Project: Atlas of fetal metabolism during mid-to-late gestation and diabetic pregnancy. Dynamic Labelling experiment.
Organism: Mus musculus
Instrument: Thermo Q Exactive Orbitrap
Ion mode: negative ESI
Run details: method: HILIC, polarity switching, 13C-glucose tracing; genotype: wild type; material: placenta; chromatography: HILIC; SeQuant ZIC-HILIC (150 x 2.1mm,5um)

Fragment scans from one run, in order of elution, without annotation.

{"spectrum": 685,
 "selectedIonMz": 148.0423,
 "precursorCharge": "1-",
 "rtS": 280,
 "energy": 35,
 "ms2": [[60.9738, 7], [100.0391, 57], [129.1414, 7], [148.0421, 100]]}

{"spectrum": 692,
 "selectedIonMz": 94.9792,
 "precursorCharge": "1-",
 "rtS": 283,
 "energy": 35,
 "ms2": [[76.9686, 100], [94.9792, 68]]}

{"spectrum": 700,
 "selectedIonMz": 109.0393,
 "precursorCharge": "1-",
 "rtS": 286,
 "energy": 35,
 "ms2": [[58.8595, 22], [60.2557, 22], [61.9460, 24], [65.5216, 23], [72.2559, 23], [83.0123, 100], [91.1825, 23]]}

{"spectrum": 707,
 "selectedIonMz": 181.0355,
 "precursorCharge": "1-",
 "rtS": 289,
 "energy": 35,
 "ms2": [[59.0126, 13], [77.0449, 11], [112.9595, 100], [139.0753, 63]]}

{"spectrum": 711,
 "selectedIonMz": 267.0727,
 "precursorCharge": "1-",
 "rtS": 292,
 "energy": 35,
 "ms2": [[135.0298, 100], [267.0728, 17]]}

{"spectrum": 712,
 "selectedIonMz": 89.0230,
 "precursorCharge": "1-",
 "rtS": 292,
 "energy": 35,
 "ms2": [[50.0396, 1], [52.0476, 1], [64.0093, 2], [69.8944, 1], [71.0124, 4], [73.0102, 2], [87.0072, 3], [89.0229, 100]]}

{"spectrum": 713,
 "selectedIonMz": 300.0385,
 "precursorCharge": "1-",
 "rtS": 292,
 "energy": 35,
 "ms2": [[96.9587, 54], [138.9692, 69], [180.9799, 20], [198.9905, 100], [300.0384, 38]]}

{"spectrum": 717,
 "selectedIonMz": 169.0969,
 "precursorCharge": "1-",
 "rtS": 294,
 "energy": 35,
 "ms2": [[66.0335, 3], [68.0129, 1], [71.0124, 9], [73.0280, 1], [82.0283, 2], [84.9298, 1], [123.0910, 1], [140.0703, 2], [169.0970, 100]]}

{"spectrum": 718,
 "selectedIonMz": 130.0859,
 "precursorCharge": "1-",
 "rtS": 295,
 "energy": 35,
 "ms2": [[55.9226, 1], [60.9889, 1], [68.0207, 2], [130.0859, 100]]}

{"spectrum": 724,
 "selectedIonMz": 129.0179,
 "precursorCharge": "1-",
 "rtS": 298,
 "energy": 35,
 "ms2": [[57.0332, 32], [58.9925, 57], [67.0175, 100], [68.9943, 49], [71.0124, 8], [83.0125, 5], [85.0281, 19], [129.0177, 9]]}

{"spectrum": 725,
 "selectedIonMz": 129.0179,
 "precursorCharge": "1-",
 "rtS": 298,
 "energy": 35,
 "ms2": [[69.0421, 52], [73.0345, 47], [87.0438, 100], [87.0547, 75], [95.8779, 49], [120.0425, 58]]}

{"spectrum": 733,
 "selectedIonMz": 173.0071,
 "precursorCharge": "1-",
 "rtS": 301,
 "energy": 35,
 "ms2": [[74.0233, 39], [78.9574, 19], [85.0281, 17], [87.0074, 23], [87.0550, 23], [101.0710, 20], [111.0323, 12], [113.0708, 23], [115.0023, 19], [131.0449, 32], [145.0603, 100], [146.9596, 13], [156.9424, 15]]}

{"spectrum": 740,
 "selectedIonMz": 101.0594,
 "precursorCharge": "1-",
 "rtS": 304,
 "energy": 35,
 "ms2": [[59.0124, 100], [65.0212, 34], [73.0278, 44], [76.9059, 33]]}

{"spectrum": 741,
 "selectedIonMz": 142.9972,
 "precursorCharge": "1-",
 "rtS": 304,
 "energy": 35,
 "ms2": [[57.9155, 19], [68.9948, 23], [71.0125, 45], [77.9039, 22], [83.0487, 31], [101.0593, 100], [115.0018, 52], [118.0394, 43]]}

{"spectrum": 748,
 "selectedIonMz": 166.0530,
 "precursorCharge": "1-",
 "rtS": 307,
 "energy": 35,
 "ms2": [[79.9559, 38], [80.9637, 3], [166.0530, 100]]}

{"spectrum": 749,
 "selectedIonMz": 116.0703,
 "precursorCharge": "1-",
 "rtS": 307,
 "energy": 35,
 "ms2": [[115.9190, 2], [116.0703, 100]]}

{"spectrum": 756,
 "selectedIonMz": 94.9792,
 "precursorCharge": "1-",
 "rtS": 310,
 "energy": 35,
 "ms2": [[76.9686, 100], [94.9792, 74]]}

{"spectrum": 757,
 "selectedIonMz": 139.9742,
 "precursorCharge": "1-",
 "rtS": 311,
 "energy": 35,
 "ms2": [[73.0281, 100], [78.9577, 39], [113.9338, 55]]}

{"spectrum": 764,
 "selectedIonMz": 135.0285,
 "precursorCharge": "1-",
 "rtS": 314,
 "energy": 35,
 "ms2": [[72.9917, 17], [75.0073, 100], [89.0230, 4], [117.0179, 9], [135.0285, 71]]}

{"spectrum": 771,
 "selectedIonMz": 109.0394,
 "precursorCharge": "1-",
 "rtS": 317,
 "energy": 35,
 "ms2": [[71.0128, 11], [79.9235, 12], [83.0124, 100], [83.0487, 27]]}

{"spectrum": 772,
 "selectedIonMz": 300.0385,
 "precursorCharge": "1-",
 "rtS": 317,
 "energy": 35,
 "ms2": [[78.9174, 5], [96.9587, 48], [138.9692, 74], [180.9799, 20], [198.9905, 100], [300.0385, 38]]}

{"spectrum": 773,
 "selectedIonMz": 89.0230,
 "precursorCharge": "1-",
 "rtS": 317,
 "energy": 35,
 "ms2": [[71.0123, 4], [80.8988, 2], [83.9057, 2], [87.0074, 4], [89.0229, 100]]}

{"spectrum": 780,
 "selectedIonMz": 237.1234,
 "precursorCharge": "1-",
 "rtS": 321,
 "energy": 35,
 "ms2": [[135.0282, 4], [177.0364, 2], [193.1328, 15], [233.7937, 2], [237.1237, 100]]}

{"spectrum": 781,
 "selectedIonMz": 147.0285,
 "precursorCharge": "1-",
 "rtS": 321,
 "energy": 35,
 "ms2": [[59.0125, 53], [60.9544, 26], [71.0123, 63], [75.0073, 34], [85.0280, 41], [85.0891, 27], [87.0072, 86], [89.0718, 28], [129.0176, 51], [136.8785, 30], [147.0279, 100]]}

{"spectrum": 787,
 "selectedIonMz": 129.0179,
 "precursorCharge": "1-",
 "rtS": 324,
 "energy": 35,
 "ms2": [[57.0332, 20], [58.9925, 66], [67.0175, 68], [68.9943, 60], [71.0122, 10], [83.0124, 9], [85.0280, 100], [99.0074, 8], [129.0176, 18]]}

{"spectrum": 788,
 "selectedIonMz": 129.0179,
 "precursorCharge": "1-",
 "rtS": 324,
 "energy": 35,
 "ms2": [[52.8936, 11], [71.0121, 16], [87.0436, 52], [88.0388, 100], [115.1321, 16]]}

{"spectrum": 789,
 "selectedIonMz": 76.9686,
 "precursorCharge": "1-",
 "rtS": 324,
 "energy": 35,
 "ms2": [[59.9658, 1], [76.9686, 100]]}

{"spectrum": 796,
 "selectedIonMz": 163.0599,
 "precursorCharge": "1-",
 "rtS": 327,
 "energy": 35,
 "ms2": [[56.9944, 92], [59.0123, 16], [60.9918, 10], [71.0124, 40], [73.0279, 7], [78.9179, 7], [80.0102, 14], [83.0126, 15], [85.0281, 13], [89.0229, 9], [96.9647, 40], [101.0229, 95], [103.0023, 59], [113.0231, 35], [118.9102, 17], [119.0489, 97], [122.9662, 100], [128.0980, 8], [135.0439, 9], [140.9765, 87], [163.0597, 67]]}

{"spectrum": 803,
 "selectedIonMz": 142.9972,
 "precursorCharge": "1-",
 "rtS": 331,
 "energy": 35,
 "ms2": [[71.0123, 100], [71.0489, 23], [73.9614, 16], [83.0486, 46], [87.0073, 19], [100.9840, 21], [101.0593, 69], [115.0022, 87], [118.0396, 33], [128.0737, 19]]}

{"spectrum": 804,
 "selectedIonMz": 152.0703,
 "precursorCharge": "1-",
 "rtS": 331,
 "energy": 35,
 "ms2": [[74.0047, 50], [122.0360, 100], [152.0707, 74]]}

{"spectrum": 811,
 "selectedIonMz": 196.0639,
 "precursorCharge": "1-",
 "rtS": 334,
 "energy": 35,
 "ms2": [[78.9577, 36], [79.9557, 21], [124.0062, 4], [152.0367, 5], [196.0636, 100]]}

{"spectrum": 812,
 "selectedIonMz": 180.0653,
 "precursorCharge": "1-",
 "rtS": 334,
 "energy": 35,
 "ms2": [[72.0077, 35], [93.0332, 24], [119.0489, 66], [163.0388, 100], [180.0653, 93]]}

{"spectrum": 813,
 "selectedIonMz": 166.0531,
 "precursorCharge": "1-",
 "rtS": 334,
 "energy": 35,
 "ms2": [[79.9559, 37], [80.9638, 3], [166.0531, 100]]}

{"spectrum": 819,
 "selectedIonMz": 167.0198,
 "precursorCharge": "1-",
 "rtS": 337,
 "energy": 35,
 "ms2": [[69.0080, 3], [96.0190, 9], [124.0139, 68], [167.0198, 100]]}

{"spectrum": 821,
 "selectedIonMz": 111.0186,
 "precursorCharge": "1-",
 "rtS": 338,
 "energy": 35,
 "ms2": [[68.9943, 100], [85.0280, 15], [87.0287, 14], [102.0689, 11]]}

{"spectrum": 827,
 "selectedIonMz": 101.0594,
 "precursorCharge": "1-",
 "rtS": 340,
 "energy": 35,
 "ms2": [[50.8881, 46], [59.0124, 100], [62.5979, 53], [81.7930, 62]]}

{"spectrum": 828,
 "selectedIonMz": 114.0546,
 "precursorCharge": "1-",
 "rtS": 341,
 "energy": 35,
 "ms2": [[66.0335, 1], [86.0232, 1], [112.0391, 1], [114.0546, 100]]}

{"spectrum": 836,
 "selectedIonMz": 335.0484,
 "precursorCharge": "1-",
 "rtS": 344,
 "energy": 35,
 "ms2": [[99.0075, 4], [124.0138, 7], [167.0198, 100]]}

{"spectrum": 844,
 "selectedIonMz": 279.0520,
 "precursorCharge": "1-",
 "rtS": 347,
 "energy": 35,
 "ms2": [[61.0088, 11], [99.0073, 70], [101.0038, 11], [143.0137, 4], [161.0251, 64], [219.0315, 5], [279.0520, 100]]}

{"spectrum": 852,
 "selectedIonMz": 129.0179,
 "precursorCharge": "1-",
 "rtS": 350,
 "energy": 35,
 "ms2": [[57.0332, 27], [58.9925, 100], [64.9400, 4], [67.0175, 75], [68.9943, 76], [71.0122, 6], [81.0354, 4], [83.0122, 8], [85.0279, 30], [85.0645, 6], [108.0924, 5], [111.0439, 5], [129.0177, 12]]}
